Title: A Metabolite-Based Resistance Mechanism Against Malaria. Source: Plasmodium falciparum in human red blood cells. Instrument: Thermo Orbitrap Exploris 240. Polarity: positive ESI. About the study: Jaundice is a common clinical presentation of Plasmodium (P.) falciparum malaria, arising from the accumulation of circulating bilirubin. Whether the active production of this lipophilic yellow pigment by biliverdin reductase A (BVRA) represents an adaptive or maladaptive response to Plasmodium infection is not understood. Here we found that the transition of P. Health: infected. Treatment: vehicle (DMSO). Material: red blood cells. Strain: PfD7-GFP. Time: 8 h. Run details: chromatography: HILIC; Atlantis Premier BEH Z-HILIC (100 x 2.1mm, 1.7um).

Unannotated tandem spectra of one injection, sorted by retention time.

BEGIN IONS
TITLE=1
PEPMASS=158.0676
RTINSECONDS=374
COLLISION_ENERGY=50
55.9235 34
60.0566 100
65.0133 78
73.0769 40
111.0596 53
END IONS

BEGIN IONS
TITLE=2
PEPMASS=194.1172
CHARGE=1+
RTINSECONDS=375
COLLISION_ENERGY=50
58.0650 25
107.0491 19
135.0439 100
194.1173 77
END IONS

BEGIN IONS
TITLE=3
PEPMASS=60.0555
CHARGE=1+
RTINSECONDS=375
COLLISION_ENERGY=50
42.0337 1
43.0178 7
43.0290 17
60.0555 100
END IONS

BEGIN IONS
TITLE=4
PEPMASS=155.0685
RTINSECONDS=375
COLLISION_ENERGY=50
42.9279 45
59.0533 79
59.0595 60
63.0175 100
130.9019 61
END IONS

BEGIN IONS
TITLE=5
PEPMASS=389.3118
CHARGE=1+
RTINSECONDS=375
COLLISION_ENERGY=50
86.7879 88
96.1357 86
117.9101 100
185.3129 81
END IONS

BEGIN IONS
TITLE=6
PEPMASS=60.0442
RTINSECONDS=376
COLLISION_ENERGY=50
43.0178 35
43.0290 74
60.0443 100
END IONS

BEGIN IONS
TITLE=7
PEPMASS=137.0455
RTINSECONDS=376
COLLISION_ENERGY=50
67.0824 9
86.0306 8
94.0402 10
110.0348 12
119.0356 10
137.0457 100
END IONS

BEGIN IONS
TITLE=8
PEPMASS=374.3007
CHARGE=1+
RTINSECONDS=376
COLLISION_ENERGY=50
70.7326 69
82.5058 71
94.9477 100
END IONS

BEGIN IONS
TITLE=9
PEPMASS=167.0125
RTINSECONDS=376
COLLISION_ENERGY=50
51.4614 36
55.7540 37
73.7422 37
84.9596 100
END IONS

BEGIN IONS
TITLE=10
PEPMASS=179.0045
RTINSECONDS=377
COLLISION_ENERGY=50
104.9683 16
119.9916 48
171.4740 15
179.0047 100
END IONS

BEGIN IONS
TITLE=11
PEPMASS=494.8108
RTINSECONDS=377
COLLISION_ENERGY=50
57.2480 91
57.8341 85
64.7961 89
128.9538 74
327.9714 100
456.5004 76
END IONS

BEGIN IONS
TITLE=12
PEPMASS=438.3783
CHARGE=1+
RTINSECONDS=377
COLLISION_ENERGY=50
53.7114 95
63.4096 100
116.6864 90
144.4186 98
318.4719 91
353.9963 87
END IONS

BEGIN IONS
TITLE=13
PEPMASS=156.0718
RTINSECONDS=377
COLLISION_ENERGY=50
60.0565 100
63.0173 62
77.0273 6
78.0671 4
89.0417 3
91.0396 10
107.0653 12
109.0632 50
138.0485 27
156.0727 6
END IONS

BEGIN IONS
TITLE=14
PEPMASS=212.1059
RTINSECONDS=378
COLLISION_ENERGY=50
58.0652 95
61.7510 55
156.5393 58
168.0686 100
174.3459 59
END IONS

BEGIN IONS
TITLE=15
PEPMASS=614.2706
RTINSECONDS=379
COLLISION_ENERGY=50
495.1471 83
496.1590 100
555.1727 69
614.2784 75
END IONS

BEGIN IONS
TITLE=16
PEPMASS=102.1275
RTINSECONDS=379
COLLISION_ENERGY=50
56.0496 16
102.1278 100
END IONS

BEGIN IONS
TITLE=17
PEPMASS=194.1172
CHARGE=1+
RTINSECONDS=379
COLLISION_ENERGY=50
58.0650 28
107.0493 22
135.0437 100
150.9688 12
194.1174 84
END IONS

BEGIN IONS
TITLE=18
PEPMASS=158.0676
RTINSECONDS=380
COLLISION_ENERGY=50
44.4622 61
60.0567 100
63.8472 67
76.1139 54
86.6591 64
106.7837 56
129.9022 55
END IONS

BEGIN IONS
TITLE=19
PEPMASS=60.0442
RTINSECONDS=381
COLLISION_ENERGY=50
41.0416 1
42.0338 2
43.0178 36
43.0290 23
60.0443 100
END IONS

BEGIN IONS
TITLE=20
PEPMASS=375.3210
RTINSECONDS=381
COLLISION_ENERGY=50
86.7569 84
91.0422 100
134.2796 96
312.8763 87
327.3855 89
END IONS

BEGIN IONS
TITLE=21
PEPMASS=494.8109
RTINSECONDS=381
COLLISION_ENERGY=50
60.0869 100
65.8697 91
67.0708 89
84.7827 81
119.6998 77
155.3411 85
END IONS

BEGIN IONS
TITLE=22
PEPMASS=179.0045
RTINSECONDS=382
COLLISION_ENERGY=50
44.7775 48
51.8587 53
68.3206 50
69.1481 63
113.4991 52
160.4474 53
161.2898 50
179.0055 100
END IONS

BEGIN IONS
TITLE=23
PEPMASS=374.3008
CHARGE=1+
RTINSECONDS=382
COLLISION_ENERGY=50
79.3966 89
95.1768 86
176.0380 96
297.5480 100
END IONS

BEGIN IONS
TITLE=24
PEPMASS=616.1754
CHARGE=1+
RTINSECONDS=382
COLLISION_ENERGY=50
69.0158 3
256.0952 4
468.0984 4
481.1108 6
482.1171 6
483.1225 16
496.1352 5
497.1411 51
498.1493 73
557.1624 78
616.1758 100
END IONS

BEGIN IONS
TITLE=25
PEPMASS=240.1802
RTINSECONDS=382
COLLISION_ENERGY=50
136.1412 100
186.8918 93
END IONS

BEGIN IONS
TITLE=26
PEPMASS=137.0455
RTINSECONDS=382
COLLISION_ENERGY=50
87.2587 9
118.0016 8
137.0457 100
END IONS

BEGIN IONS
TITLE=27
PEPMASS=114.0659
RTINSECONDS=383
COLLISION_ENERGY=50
44.0494 90
114.0660 100
END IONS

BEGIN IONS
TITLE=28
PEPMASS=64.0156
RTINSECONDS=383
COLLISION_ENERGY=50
41.3581 78
42.3396 71
43.5028 69
46.1819 76
46.8661 73
47.2418 79
47.8079 70
47.9294 78
50.0096 73
50.4576 72
53.2424 70
53.5154 77
54.7380 73
57.5070 100
END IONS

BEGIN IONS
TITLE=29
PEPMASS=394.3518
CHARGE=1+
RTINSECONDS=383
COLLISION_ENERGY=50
55.8590 97
84.7337 89
194.1489 100
END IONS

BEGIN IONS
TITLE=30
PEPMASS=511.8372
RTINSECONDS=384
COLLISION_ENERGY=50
106.3606 100
117.9430 95
133.6342 96
184.4591 96
339.6443 98
END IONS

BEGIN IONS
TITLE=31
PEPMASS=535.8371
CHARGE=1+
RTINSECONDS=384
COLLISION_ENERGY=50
67.7126 87
80.5695 71
86.8762 76
94.7720 100
END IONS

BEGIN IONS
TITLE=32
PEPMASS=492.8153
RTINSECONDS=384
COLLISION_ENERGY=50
145.8824 84
224.9302 83
254.7571 87
288.6833 98
327.8580 90
339.3925 83
345.7362 82
366.2386 86
390.4041 93
401.8598 90
405.6894 100
419.7571 96
428.0790 81
439.4009 93
END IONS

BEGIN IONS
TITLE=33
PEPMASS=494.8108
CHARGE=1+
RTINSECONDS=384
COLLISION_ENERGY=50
55.4771 85
56.5340 93
56.6526 84
66.1587 80
66.4675 96
94.2111 78
94.3945 100
94.6836 99
208.7683 93
347.0450 96
END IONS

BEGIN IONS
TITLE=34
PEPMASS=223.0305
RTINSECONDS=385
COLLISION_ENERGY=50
59.3604 52
71.3924 50
163.0099 100
223.0323 90
END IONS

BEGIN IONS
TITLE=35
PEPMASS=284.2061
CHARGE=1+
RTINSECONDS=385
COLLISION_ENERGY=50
55.9763 80
69.2666 99
72.9915 91
94.4815 95
151.6314 86
242.0442 100
END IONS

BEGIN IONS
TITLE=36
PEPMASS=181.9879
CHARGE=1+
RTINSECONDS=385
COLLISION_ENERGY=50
56.7242 100
94.0643 97
END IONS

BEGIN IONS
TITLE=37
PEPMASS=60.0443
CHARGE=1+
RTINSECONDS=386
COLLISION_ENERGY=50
42.0337 2
43.0178 35
60.0443 100
END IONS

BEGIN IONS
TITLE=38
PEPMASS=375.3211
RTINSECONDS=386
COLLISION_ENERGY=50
56.7677 100
179.6877 91
328.1188 94
END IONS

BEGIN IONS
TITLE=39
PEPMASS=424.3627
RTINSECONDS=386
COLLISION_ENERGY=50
63.1226 87
91.3481 99
99.6615 100
136.9472 80
142.4823 84
168.1234 82
340.9909 86
END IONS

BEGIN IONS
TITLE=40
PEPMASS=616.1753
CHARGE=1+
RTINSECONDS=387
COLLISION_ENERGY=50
90.0976 4
101.9119 3
468.1028 5
482.1210 8
483.1267 19
497.1416 51
498.1497 81
498.2362 5
557.1633 83
616.1762 100
END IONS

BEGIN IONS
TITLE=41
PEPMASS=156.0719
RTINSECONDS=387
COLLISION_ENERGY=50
46.0616 47
60.0566 100
63.0173 94
63.0286 49
109.0632 64
END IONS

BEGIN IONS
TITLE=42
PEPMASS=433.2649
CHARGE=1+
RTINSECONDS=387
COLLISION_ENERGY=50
58.4111 87
73.5769 86
76.3791 94
89.2193 98
173.1277 90
340.2804 100
END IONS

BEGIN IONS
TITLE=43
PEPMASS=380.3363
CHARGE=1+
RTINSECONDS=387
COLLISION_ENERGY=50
57.8531 82
70.6126 87
126.2113 89
180.4620 86
195.3603 90
241.0237 100
END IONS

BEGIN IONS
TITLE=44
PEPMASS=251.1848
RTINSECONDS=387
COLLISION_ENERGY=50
59.0492 46
70.0651 61
114.0556 57
134.8891 36
152.0378 99
179.0486 100
180.0324 81
207.0434 69
223.0744 100
END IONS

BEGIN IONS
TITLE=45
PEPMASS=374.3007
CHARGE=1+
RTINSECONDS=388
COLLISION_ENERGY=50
59.4539 100
65.0154 85
66.1944 81
168.3877 87
176.1151 90
END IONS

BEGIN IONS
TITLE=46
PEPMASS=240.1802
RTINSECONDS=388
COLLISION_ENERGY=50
55.2585 89
64.0290 85
77.9537 100
85.6367 82
233.9296 94
END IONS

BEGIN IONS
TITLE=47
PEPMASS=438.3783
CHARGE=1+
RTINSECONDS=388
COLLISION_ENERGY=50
89.0598 100
249.0706 56
281.8638 52
286.2376 53
END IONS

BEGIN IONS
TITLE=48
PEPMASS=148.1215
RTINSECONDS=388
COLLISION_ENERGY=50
60.0808 54
61.0840 18
88.0473 33
89.0488 72
148.1226 100
END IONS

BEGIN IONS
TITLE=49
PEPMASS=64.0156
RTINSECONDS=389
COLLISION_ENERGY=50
40.7495 86
41.5317 82
41.7814 100
43.4882 99
43.5793 82
43.7621 88
44.4485 86
49.0207 85
51.4159 83
53.4259 90
54.2833 84
54.8896 93
58.3365 89
59.2892 93
END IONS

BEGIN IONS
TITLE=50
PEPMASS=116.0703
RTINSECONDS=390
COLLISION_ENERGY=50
70.0651 100
116.0707 36
END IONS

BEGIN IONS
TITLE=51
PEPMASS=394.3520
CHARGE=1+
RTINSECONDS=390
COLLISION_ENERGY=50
53.9260 82
59.4063 69
63.1148 79
186.9310 96
337.5653 79
394.3469 100
END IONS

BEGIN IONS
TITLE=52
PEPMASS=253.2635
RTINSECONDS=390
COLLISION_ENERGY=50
158.8934 35
214.2138 28
240.9320 31
253.2639 100
END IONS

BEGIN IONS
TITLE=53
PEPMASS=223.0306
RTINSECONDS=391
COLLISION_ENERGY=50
119.7759 30
142.1153 28
163.0098 100
203.3867 33
223.0301 64
END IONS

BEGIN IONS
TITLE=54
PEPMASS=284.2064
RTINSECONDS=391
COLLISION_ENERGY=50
54.6168 85
66.5574 91
71.6022 87
78.0047 80
94.4465 100
111.4218 86
END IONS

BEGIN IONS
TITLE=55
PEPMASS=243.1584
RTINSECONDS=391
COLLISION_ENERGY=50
50.9033 14
58.0651 28
84.0813 14
102.0915 25
198.1364 17
236.2035 18
243.1594 100
END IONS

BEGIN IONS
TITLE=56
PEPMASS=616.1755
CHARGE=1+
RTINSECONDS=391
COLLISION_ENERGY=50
456.9680 5
467.0899 5
468.1091 7
469.1068 4
482.1175 8
483.1276 20
497.1417 58
498.1490 75
557.1635 82
616.1766 100
END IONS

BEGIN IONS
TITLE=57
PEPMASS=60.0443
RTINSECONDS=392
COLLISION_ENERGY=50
42.0338 3
43.0178 36
60.0443 100
END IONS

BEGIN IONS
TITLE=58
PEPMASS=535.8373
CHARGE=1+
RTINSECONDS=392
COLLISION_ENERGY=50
102.8614 93
105.0048 89
112.9277 94
122.1412 91
129.1726 94
199.0481 96
225.8229 100
247.9960 98
273.2485 89
304.3798 89
327.7490 92
362.8595 90
503.4607 100
508.2550 89
END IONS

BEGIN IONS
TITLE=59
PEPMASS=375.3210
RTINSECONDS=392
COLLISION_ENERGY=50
82.6000 77
94.7217 100
104.8396 76
111.7355 94
116.1029 78
124.0177 82
260.4616 83
END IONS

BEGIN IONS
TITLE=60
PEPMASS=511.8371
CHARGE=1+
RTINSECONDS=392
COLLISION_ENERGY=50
55.8645 96
76.5501 80
86.0378 100
205.3754 87
END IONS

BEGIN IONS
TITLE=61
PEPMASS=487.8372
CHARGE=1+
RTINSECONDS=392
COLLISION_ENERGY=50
168.4795 100
235.8086 71
END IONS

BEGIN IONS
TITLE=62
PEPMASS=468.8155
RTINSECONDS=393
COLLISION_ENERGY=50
89.0601 100
133.1684 77
205.8843 96
313.1688 74
END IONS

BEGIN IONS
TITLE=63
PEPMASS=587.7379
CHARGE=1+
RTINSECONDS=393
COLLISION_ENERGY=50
62.8291 94
162.1586 100
317.9385 91
528.9255 99
END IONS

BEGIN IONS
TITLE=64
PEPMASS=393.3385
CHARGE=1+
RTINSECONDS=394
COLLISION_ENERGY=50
158.8940 16
162.9247 14
250.1575 21
251.1698 18
322.2523 100
END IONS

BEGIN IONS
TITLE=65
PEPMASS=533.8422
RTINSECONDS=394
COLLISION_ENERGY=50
56.6991 85
67.3363 74
68.1226 82
70.6514 88
97.2047 90
116.0222 100
170.0925 84
183.8531 91
END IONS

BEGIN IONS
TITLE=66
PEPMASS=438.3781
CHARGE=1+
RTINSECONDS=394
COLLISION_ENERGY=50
72.0358 82
89.0601 100
94.9476 62
374.6698 71
END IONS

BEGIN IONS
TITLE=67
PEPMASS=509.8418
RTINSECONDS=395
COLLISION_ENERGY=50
59.6379 75
60.2281 76
74.3264 76
101.4253 100
121.4961 77
278.7336 75
END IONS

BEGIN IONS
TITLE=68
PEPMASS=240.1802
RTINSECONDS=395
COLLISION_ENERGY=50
80.2052 83
150.5111 93
177.8546 87
202.9776 100
207.8998 98
END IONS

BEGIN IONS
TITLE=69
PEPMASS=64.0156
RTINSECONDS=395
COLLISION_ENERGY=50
48.8691 100
55.8498 99
END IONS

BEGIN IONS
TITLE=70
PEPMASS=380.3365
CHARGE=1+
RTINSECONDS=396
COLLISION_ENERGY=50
80.8963 94
94.0770 97
133.1646 88
148.1108 92
227.7494 100
END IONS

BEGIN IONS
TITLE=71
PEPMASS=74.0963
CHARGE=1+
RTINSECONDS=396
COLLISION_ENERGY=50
46.0650 11
74.0963 100
END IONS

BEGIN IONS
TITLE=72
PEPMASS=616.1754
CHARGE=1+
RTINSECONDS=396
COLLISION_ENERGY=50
160.8089 3
160.8276 4
164.1377 3
481.1116 4
482.1202 8
483.1284 15
497.1401 48
498.1492 78
557.1615 77
616.1747 100
END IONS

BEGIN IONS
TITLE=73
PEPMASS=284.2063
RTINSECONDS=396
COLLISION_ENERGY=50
51.0911 95
59.1162 98
62.6094 98
89.0597 89
163.7626 87
184.6002 81
187.2080 91
230.4905 100
266.4429 99
END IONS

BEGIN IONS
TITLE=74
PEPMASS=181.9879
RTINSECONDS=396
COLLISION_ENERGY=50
126.4622 100
172.4710 91
END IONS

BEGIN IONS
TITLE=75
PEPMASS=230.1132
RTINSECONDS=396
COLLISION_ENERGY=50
58.0652 68
60.0805 50
70.0653 98
71.0685 45
105.9811 34
142.0869 41
143.0899 100
230.1134 73
END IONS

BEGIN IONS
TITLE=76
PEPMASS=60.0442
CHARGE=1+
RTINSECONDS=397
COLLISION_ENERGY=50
42.0337 2
43.0178 36
60.0443 100
END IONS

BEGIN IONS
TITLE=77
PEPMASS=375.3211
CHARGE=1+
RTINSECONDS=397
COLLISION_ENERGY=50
82.5147 89
94.4463 93
154.2168 100
331.4343 91
371.1007 94
END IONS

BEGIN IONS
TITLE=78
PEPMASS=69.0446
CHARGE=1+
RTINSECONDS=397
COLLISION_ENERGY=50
43.1988 12
50.7061 14
51.7106 12
55.7398 12
65.3739 15
69.0447 100
END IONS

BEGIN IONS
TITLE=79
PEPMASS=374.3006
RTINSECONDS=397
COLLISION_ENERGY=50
78.2526 92
249.4524 93
309.7723 100
END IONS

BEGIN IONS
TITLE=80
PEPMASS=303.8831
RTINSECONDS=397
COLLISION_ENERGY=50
58.0650 32
91.0541 100
212.2371 25
END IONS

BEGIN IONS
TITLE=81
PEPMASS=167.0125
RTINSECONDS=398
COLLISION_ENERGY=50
84.9596 100
94.1171 71
121.0839 61
END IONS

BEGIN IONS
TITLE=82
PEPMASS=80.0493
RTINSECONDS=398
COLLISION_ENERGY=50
40.3254 17
80.0495 100
END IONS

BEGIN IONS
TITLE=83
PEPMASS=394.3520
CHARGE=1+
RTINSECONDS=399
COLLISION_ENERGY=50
53.4658 82
70.8184 90
79.8594 94
86.1717 96
115.3810 83
205.5122 81
237.5748 75
238.6408 89
244.3270 83
245.3867 82
281.2013 97
323.2555 100
368.5327 82
END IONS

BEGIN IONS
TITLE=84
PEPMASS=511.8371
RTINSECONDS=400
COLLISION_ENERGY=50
78.2830 100
414.3123 95
END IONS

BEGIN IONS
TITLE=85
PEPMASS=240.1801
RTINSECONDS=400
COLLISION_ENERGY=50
60.5340 92
83.1111 92
92.2256 86
93.0948 95
190.7815 100
END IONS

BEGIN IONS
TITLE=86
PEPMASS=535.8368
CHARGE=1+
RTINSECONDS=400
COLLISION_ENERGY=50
60.1862 74
92.5092 100
100.8653 72
111.3240 78
112.0915 76
END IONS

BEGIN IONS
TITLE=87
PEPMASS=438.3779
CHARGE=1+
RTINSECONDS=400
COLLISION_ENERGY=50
66.4999 63
89.0598 100
108.0362 63
116.4792 64
181.7520 61
END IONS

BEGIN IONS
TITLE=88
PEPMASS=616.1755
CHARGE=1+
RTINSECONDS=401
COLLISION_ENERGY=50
287.8611 4
340.8175 4
468.0989 7
482.1223 9
483.1286 15
496.1340 4
497.1422 57
498.1495 82
498.2380 7
557.1628 85
616.1761 100
END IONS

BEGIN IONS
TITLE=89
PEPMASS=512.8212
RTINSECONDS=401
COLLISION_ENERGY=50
54.4056 79
68.0346 70
89.0600 100
419.8179 73
END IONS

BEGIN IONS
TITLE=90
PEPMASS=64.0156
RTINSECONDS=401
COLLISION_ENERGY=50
42.3355 84
42.6704 100
END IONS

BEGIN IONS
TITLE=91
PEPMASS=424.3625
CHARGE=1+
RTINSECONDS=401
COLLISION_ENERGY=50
50.9312 79
57.0703 94
79.1105 81
94.0611 80
260.9226 84
277.8142 79
371.6670 100
END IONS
